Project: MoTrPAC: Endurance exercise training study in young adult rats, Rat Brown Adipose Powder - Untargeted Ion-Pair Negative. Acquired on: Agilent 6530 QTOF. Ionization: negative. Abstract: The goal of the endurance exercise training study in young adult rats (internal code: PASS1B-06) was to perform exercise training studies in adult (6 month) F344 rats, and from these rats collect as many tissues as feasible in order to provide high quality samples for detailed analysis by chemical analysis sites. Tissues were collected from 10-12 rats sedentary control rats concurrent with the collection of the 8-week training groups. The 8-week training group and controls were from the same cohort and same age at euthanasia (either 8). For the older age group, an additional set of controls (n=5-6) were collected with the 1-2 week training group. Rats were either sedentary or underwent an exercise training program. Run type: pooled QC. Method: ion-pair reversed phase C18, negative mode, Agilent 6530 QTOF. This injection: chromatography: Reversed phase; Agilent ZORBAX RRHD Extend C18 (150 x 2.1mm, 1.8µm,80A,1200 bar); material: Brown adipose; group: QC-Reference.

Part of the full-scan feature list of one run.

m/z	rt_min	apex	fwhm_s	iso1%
297.036	6.80	3.1e4	5	9
379.040	6.80	1.0e4	6	-
439.030	6.80	9.8e3	4	-
491.031	6.80	8.0e3	5	-
229.070	6.82	5.4e4	4	9
103.040	6.82	3.2e4	4	-
185.043	6.82	1.9e4	4	-
387.058	6.82	1.8e4	4	-
261.029	6.82	1.7e4	5	11
423.065	6.82	1.6e4	5	-
417.050	6.82	1.3e4	5	-
437.101	6.82	1.1e4	4	-
557.113	6.82	1.1e4	4	-
345.012	6.82	1.0e4	4	-
543.078	6.82	9.5e3	4	-
425.034	6.82	8.9e3	6	-
445.047	6.82	8.1e3	5	-
515.066	6.82	7.8e3	4	-
349.081	6.83	2.9e4	4	-
431.085	6.83	2.6e4	4	-
305.055	6.83	2.3e4	4	-
475.110	6.83	2.2e4	3	-
355.099	6.83	2.1e4	4	-
263.008	6.83	1.5e4	4	-
389.037	6.83	1.4e4	4	-
367.054	6.83	1.2e4	4	-
311.072	6.83	9.6e3	4	-
80.905	6.88	7.9e4	4	-
78.907	6.88	6.3e4	4	-
385.944	6.88	3.1e4	4	-
478.014	6.88	1.9e4	7	-
178.816	6.88	1.3e4	4	-
180.813	6.88	1.2e4	4	-
130.924	6.88	1.1e4	4	-
409.919	6.88	1.0e4	4	-
306.029	6.90	6.8e5	4	13
635.042	6.90	1.9e5	4	25
328.007	6.90	1.1e5	4	14
613.063	6.90	6.2e4	4	27
405.938	6.90	3.7e4	4	-
651.004	6.90	3.3e4	5	23
657.020	6.90	3.0e4	4	31
387.940	6.90	2.8e4	4	-
964.055	6.90	2.7e4	4	44
272.046	6.90	2.4e4	4	12
607.036	6.90	2.3e4	4	22
325.939	6.90	2.0e4	4	25
672.982	6.90	1.9e4	4	28
958.036	6.90	1.7e4	4	39
986.032	6.90	1.4e4	4	39
1001.994	6.90	1.3e4	4	45
629.015	6.90	1.1e4	4	23
407.931	6.90	1.0e4	4	-
361.939	6.90	1.0e4	4	-
981.019	6.90	9.1e3	5	54
668.974	6.90	9.0e3	4	35
403.981	6.92	3.2e4	4	19
485.970	6.92	1.6e4	5	16
425.965	6.92	1.3e4	4	-
406.949	6.92	1.3e4	4	-
427.916	6.92	9.2e3	4	-
980.017	7.06	3.0e5	4	22
982.991	7.06	1.4e5	4	20
1051.946	7.06	3.9e4	4	33
955.971	7.06	3.0e4	4	-
1037.930	7.06	3.0e4	4	35
957.969	7.06	1.1e4	4	-
498.984	7.08	8.9e3	51	-
340.995	7.11	1.4e4	34	-
398.982	7.11	9.6e3	52	22
662.103	7.20	4.2e5	7	25
540.055	7.20	2.5e5	7	20
684.084	7.20	3.3e4	7	28
993.657	7.20	3.1e4	5	82
760.075	7.20	2.5e4	7	32
725.097	7.20	1.8e4	7	31
662.604	7.20	1.8e4	5	-
644.039	7.20	1.7e4	7	26
747.080	7.20	1.6e4	7	30
720.056	7.20	1.5e4	7	30
1004.648	7.20	1.5e4	5	89
762.029	7.20	1.4e4	7	45
744.105	7.21	4.0e4	7	30
562.036	7.21	1.7e4	7	-
612.069	7.21	1.3e4	5	-
576.031	7.21	8.7e3	6	18
219.979	7.31	8.9e3	15	-
116.929	7.46	1.8e4	50	-
234.976	7.46	1.6e4	51	13
350.110	7.55	1.9e4	6	17
146.967	7.61	3.5e4	59	-
299.007	7.68	2.3e4	52	11
141.018	7.70	2.5e4	16	-
422.998	7.70	2.0e4	16	14
505.001	7.70	1.5e4	15	15
305.024	7.70	1.1e4	16	-
387.026	7.70	1.1e4	15	-
217.004	7.71	4.0e4	52	8
130.945	7.71	2.3e4	27	-
381.010	7.71	2.1e4	52	-
463.012	7.71	1.4e4	17	-
480.986	7.71	1.0e4	28	21
132.925	7.71	9.7e3	27	-
214.182	7.73	1.6e4	22	-
59.015	7.73	1.2e4	53	-
236.972	7.73	7.8e3	52	-
143.992	7.75	9.6e3	19	-
323.029	7.90	8.9e4	7	11
408.006	7.90	2.2e4	7	11
647.065	7.90	1.9e4	5	26
345.011	7.90	9.6e3	7	-
347.040	8.03	3.4e4	7	14
362.051	8.05	2.3e4	7	11
361.074	8.53	1.5e4	6	-
516.011	8.53	1.0e4	10	-
346.056	8.54	4.3e5	7	14
693.119	8.54	2.4e5	6	26
1040.181	8.54	5.7e4	6	41
431.033	8.54	4.9e4	9	14
715.100	8.54	4.8e4	6	27
1062.162	8.54	3.1e4	6	36
445.981	8.54	3.1e4	6	27
428.059	8.54	2.8e4	7	16
409.051	8.54	1.9e4	7	14
708.137	8.54	1.6e4	6	15
800.078	8.54	1.3e4	7	31
1084.145	8.54	1.2e4	6	45
318.029	8.54	8.1e3	5	23
982.992	8.81	5.9e5	4	20
980.018	8.81	3.0e5	4	21
1051.947	8.81	1.4e4	4	29
611.146	9.06	9.1e5	7	28
633.127	9.06	1.2e5	8	28
655.109	9.06	2.2e4	9	27
649.093	9.08	1.2e4	8	33
711.070	9.08	7.8e3	7	46
554.124	9.13	1.8e4	6	29
714.112	9.23	1.7e4	6	24
629.135	9.24	8.6e4	6	25
613.142	9.33	1.4e4	6	25
587.030	9.38	4.0e4	7	21
1131.102	9.38	1.4e4	5	37
1153.084	9.38	1.2e4	5	36
672.007	9.38	1.2e4	7	28
565.048	9.39	2.7e5	6	19
1172.128	9.39	3.5e4	5	39
1194.110	9.39	2.8e4	5	41
606.075	9.41	7.0e5	6	21
628.056	9.41	9.2e4	7	19
713.034	9.41	2.2e4	7	23
691.052	9.41	1.0e4	7	23
798.012	9.43	8.2e3	8	25
558.065	9.66	4.0e4	5	21
643.042	9.66	8.0e3	5	17
742.069	9.79	2.5e4	6	33
664.118	9.88	2.3e4	6	30
426.023	9.93	6.1e4	6	15
572.081	9.93	8.2e3	6	20
511.000	9.94	1.5e4	7	17
408.130	10.56	2.3e5	6	21
345.135	10.56	1.0e5	6	21
691.276	10.56	6.2e4	4	42
61.989	10.56	3.9e4	7	-
445.060	10.56	3.9e4	6	33
430.112	10.56	3.2e4	6	22
146.966	10.56	2.3e4	32	-
515.090	10.56	1.6e4	6	20
427.138	10.56	1.5e4	7	23
713.257	10.56	1.4e4	4	44
600.067	10.56	1.1e4	6	30
798.236	10.56	9.1e3	4	46
685.045	10.56	7.8e3	6	20
401.899	10.61	1.1e4	17	-
982.992	10.62	6.4e5	4	21
980.016	10.62	2.4e5	4	22
410.145	10.62	1.3e4	5	22
225.927	10.66	9.1e3	16	-
579.027	10.66	8.9e3	6	20
316.921	10.66	8.8e3	18	-
784.149	10.72	1.4e4	6	33
132.924	11.22	1.6e4	24	-
328.199	11.22	9.9e3	10	11
100.934	11.22	8.7e3	20	-
130.944	11.26	4.2e4	26	15
61.989	11.27	8.1e5	11	-
326.194	11.27	3.5e5	11	15
124.984	11.27	2.4e5	11	-
115.921	11.27	9.2e3	26	-
1071.175	11.31	8.0e3	7	42
741.809	11.34	9.2e3	26	6
571.854	11.36	1.3e4	17	-
486.876	11.36	1.2e4	13	6
316.921	11.37	1.3e4	23	-
656.831	11.37	1.2e4	19	5
766.106	11.37	9.0e3	6	26
372.215	11.54	1.6e4	6	23
366.265	11.54	1.1e4	6	25
212.979	11.67	1.8e4	5	-
402.298	11.84	2.8e4	7	19
399.323	11.84	1.9e4	7	26
339.302	11.85	1.1e4	8	24
217.003	12.14	1.6e4	9	-
219.978	12.14	1.0e4	10	-
374.993	12.15	8.3e3	6	15
225.927	12.22	2.4e4	22	-
982.992	12.35	6.8e5	3	22
980.017	12.35	3.2e5	3	22
414.261	12.47	1.2e4	6	19
512.269	12.65	1.0e4	6	41
356.172	13.19	2.7e4	5	18
293.176	13.19	2.0e4	5	19
514.285	13.45	2.3e4	5	28
473.218	13.48	3.6e4	5	30
558.328	13.48	2.0e4	5	30
316.921	13.50	1.0e4	72	-
1081.718	13.57	9.3e3	54	-
447.134	13.60	8.5e3	4	30
542.333	13.65	5.9e4	5	-
539.359	13.65	3.2e4	5	35
448.173	13.65	1.3e4	5	-
277.181	13.68	5.6e4	5	19
486.876	13.68	1.4e4	83	-
996.741	13.68	1.0e4	46	-
1166.696	13.70	8.2e3	50	-
537.343	13.75	8.6e3	6	44
146.966	13.77	2.6e4	83	-
542.334	13.78	9.4e5	5	32
539.359	13.78	5.3e5	5	34
1019.703	13.78	1.3e4	4	68
838.543	13.78	8.6e3	6	63
401.899	13.80	1.3e4	88	-
656.831	13.83	1.4e4	82	-
525.270	13.83	9.3e3	6	-
741.808	13.85	1.4e4	71	-
826.786	13.85	1.3e4	75	-
287.121	13.90	8.3e3	5	-
367.212	13.92	1.9e4	4	25
59.014	13.92	1.7e4	14	-
1081.717	13.92	9.0e3	13	-
571.854	13.98	1.6e4	81	-
1166.693	13.98	8.4e3	13	-
984.970	14.08	2.1e4	5	-
982.947	14.10	2.9e5	7	22
979.972	14.10	1.2e5	7	38
996.694	14.10	1.2e4	22	-
401.880	14.10	1.2e4	24	-
1166.641	14.10	9.8e3	22	-
470.239	14.12	1.6e4	20	34
911.722	14.20	1.2e4	23	-
656.800	14.22	1.5e4	23	-
553.277	14.23	1.1e4	5	36
146.960	14.25	2.4e4	41	-
571.827	14.25	1.6e4	24	-
1081.668	14.25	1.1e4	22	-
741.774	14.27	1.6e4	23	7
486.854	14.27	1.5e4	23	-
826.748	14.27	1.4e4	23	9
265.137	14.40	9.5e4	4	15
529.330	14.40	1.5e4	4	25
350.111	14.40	9.3e3	4	-
567.294	14.40	8.4e3	5	38
891.963	14.42	1.1e4	11	28
383.119	14.42	8.6e3	9	-
297.142	14.43	4.4e5	9	19
467.089	14.43	2.9e4	10	-
722.012	14.43	1.8e4	10	23
976.940	14.43	8.4e3	12	-
702.245	14.45	9.1e3	8	41
561.335	14.47	5.3e4	8	35
382.115	14.47	5.0e4	8	-
552.064	14.47	2.6e4	10	21
806.986	14.47	1.4e4	10	23
617.271	14.47	1.3e4	7	38
787.218	14.47	1.2e4	8	41
872.193	14.47	1.0e4	8	43
595.290	14.47	9.6e3	7	39
503.361	14.47	8.3e3	5	26
957.167	14.47	8.2e3	8	49
637.038	14.48	2.4e4	10	23
205.152	14.53	1.8e4	5	18
911.729	14.55	8.0e3	8	-
124.979	14.58	7.7e4	45	-
581.311	14.58	1.1e4	5	38
309.163	14.60	1.8e4	4	-
905.983	14.60	9.7e3	14	30
990.964	14.60	7.9e3	14	-
821.007	14.62	1.3e4	12	25
651.058	14.63	2.4e4	10	-
736.031	14.63	1.6e4	11	-
985.205	14.63	1.1e4	9	-
311.160	14.65	1.2e6	8	20
575.356	14.65	1.3e5	8	34
481.109	14.65	4.3e4	9	21
623.326	14.65	3.9e4	8	44
645.307	14.65	3.7e4	8	46
301.157	14.65	3.2e4	6	28
361.176	14.65	3.0e4	6	-
730.281	14.65	2.4e4	8	-
815.257	14.65	2.2e4	9	-
900.231	14.65	1.5e4	9	43
824.527	14.65	1.3e4	7	42
567.086	14.65	8.1e3	10	-
505.332	14.65	7.8e3	7	21
353.191	14.68	1.3e4	5	-
1070.180	14.68	8.4e3	9	-
323.158	14.68	7.8e3	12	-
396.134	14.70	1.0e5	9	22
566.083	14.70	3.1e4	10	-
422.218	14.70	2.8e4	5	37
393.160	14.70	1.2e4	8	-
199.165	14.70	1.1e4	5	-
314.160	14.70	1.0e4	8	-
816.260	14.70	9.1e3	8	-
506.190	14.70	9.1e3	5	19
731.285	14.70	9.0e3	8	43
656.831	14.78	8.7e3	5	-
741.810	14.78	8.1e3	5	-
544.272	14.82	1.5e4	7	33
130.944	14.82	8.6e3	32	-
407.187	14.85	9.3e3	10	25
325.185	14.86	7.8e5	10	-
589.389	14.86	8.2e4	10	33
410.162	14.86	6.8e4	11	21
327.189	14.86	5.4e4	10	15
500.278	14.86	3.6e4	5	28
555.305	14.86	1.7e4	6	31
651.376	14.86	1.6e4	10	44
386.237	14.86	1.3e4	4	19
758.335	14.86	1.1e4	10	-
843.313	14.86	1.1e4	10	43
585.256	14.86	9.6e3	5	-
293.179	14.88	5.1e4	5	19
580.117	14.88	2.6e4	12	-
750.072	14.88	1.4e4	13	29
557.384	14.88	8.5e3	5	-
653.302	14.88	7.9e3	8	-
581.321	14.90	4.3e4	5	33
578.346	14.90	2.0e4	5	41
844.516	14.90	8.3e3	5	48
920.027	14.91	8.2e3	13	29
666.298	14.91	8.1e3	5	-
495.140	14.93	3.4e4	11	-
665.094	14.93	2.1e4	11	-
835.049	14.93	1.2e4	13	28
928.290	14.93	9.3e3	10	-
591.392	14.93	8.5e3	12	-
673.357	14.95	1.8e4	10	43
629.321	14.95	1.8e4	5	47
626.347	14.95	8.3e3	5	38
500.279	14.98	4.9e4	5	29
868.517	14.98	1.6e4	4	53
585.257	14.98	1.0e4	5	38
605.321	15.00	1.8e5	6	31
602.347	15.00	8.0e4	6	31
690.299	15.00	2.7e4	5	32
860.254	15.00	1.6e4	5	30
775.276	15.00	1.4e4	6	31
945.232	15.00	1.2e4	5	32
571.290	15.01	1.1e4	6	-
543.307	15.01	8.5e3	5	-
718.418	15.03	2.8e4	5	50
476.279	15.03	1.3e4	5	39
655.422	15.03	8.9e3	5	44
581.322	15.05	2.8e5	6	30
578.347	15.05	1.2e5	6	30
666.299	15.05	4.1e4	6	28
836.254	15.05	2.4e4	7	39
751.277	15.05	2.0e4	6	35
1100.653	15.05	1.6e4	4	59
921.232	15.05	1.6e4	7	33
1006.209	15.05	1.2e4	7	31
1091.187	15.05	8.9e3	6	32
858.533	15.06	1.1e4	5	54
339.201	15.08	2.1e5	12	21
603.405	15.08	2.2e4	12	38
362.237	15.08	1.6e4	5	24
509.156	15.08	1.1e4	13	25
698.288	15.10	1.3e5	5	37
695.313	15.10	9.6e4	5	41
424.178	15.10	2.1e4	11	22
337.206	15.10	1.5e4	4	20
679.111	15.10	9.2e3	12	22
307.195	15.13	1.1e4	4	22
557.321	15.15	1.0e5	5	28
554.347	15.15	4.1e4	6	29
595.385	15.15	2.1e4	6	34
642.299	15.15	1.8e4	5	36
812.254	15.15	1.3e4	7	32
897.232	15.15	9.9e3	6	-
727.277	15.16	1.3e4	7	28
656.832	15.16	1.0e4	15	-
388.253	15.18	1.8e4	6	27
522.284	15.18	1.0e4	5	44
381.232	15.20	1.1e4	5	28
594.133	15.20	1.0e4	12	-
486.877	15.21	9.5e3	20	-
524.319	15.23	1.2e4	6	24
571.854	15.23	1.1e4	17	-
741.809	15.23	8.8e3	14	-
826.787	15.23	8.0e3	13	10
